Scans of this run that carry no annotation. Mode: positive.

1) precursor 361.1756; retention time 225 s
TOP (above 60% of base peak): 151.0759. HIGH (25-60%): 91.0548, 121.0664. MID (5-25%): 77.0405, 123.0803, 177.0528, 180.1002, 222.1057, 241.1184, 301.1511.

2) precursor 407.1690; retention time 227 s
TOP (above 60% of base peak): 206.0923. HIGH (25-60%): 163.0764, 191.0708, 207.1078, 237.1127. MID (5-25%): 129.0526, 205.0835, 224.0728, 301.1383. LOW (below 5%): 111.0456.

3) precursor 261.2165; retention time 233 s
TOP (above 60% of base peak): 198.1464. HIGH (25-60%): 46.0674, 117.9353, 180.1377, 185.9868. MID (5-25%): 72.9397, 84.9615, 135.9439, 141.9628, 170.1556.

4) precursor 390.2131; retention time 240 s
TOP (above 60% of base peak): 269.0019, 283.0594, 355.0672, 373.1947. HIGH (25-60%): 46.0686, 91.0550, 129.0575, 250.9730, 327.2005, 355.1897.

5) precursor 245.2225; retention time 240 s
TOP (above 60% of base peak): 113.9642. HIGH (25-60%): 72.9382. MID (5-25%): 46.0689, 55.9373, 95.0847, 96.9620, 102.9496, 128.9502, 165.1271, 185.9502.

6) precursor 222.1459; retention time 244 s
TOP (above 60% of base peak): 222.1425. HIGH (25-60%): 79.0590, 84.9587. MID (5-25%): 57.0368, 91.0533.

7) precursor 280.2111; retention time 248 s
TOP (above 60% of base peak): 149.0229, 150.0258. HIGH (25-60%): 46.0678. MID (5-25%): 57.0710, 121.0284, 122.0323. LOW (below 5%): 58.0749, 65.0394, 93.0352.

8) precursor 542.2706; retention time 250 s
TOP (above 60% of base peak): 229.1219, 243.1026. HIGH (25-60%): 199.1117, 215.1049, 281.0850, 299.1277, 489.2217, 507.2164, 507.2426, 542.2676.

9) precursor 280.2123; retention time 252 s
TOP (above 60% of base peak): 149.0234, 150.0265. HIGH (25-60%): 46.0689. MID (5-25%): 57.0728, 90.0642, 101.0628. LOW (below 5%): 121.0266.

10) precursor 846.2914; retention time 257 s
TOP (above 60% of base peak): 811.2602. HIGH (25-60%): 539.1532, 569.1652. MID (5-25%): 147.0429, 177.0536, 221.0790, 319.0822, 349.0904, 393.1132, 397.1288.

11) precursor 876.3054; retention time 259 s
TOP (above 60% of base peak): 569.1609, 841.2672. HIGH (25-60%): 177.0545, 251.0926, 599.1868, 841.2959. MID (5-25%): 349.0948, 397.1283, 599.1599, 876.3123.

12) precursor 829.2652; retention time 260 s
TOP (above 60% of base peak): 539.1398, 811.2560. HIGH (25-60%): 397.1182, 539.1689, 569.1777. MID (5-25%): 147.0423, 319.0801, 397.1365, 569.1389, 599.1742.

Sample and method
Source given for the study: unidentified soil organisms
Instrument: TripleTOF 5600
Study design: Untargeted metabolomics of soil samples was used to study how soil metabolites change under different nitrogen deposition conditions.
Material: soil
Method: positive mode, TripleTOF 5600
Data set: Nitrogen deposition soil samples
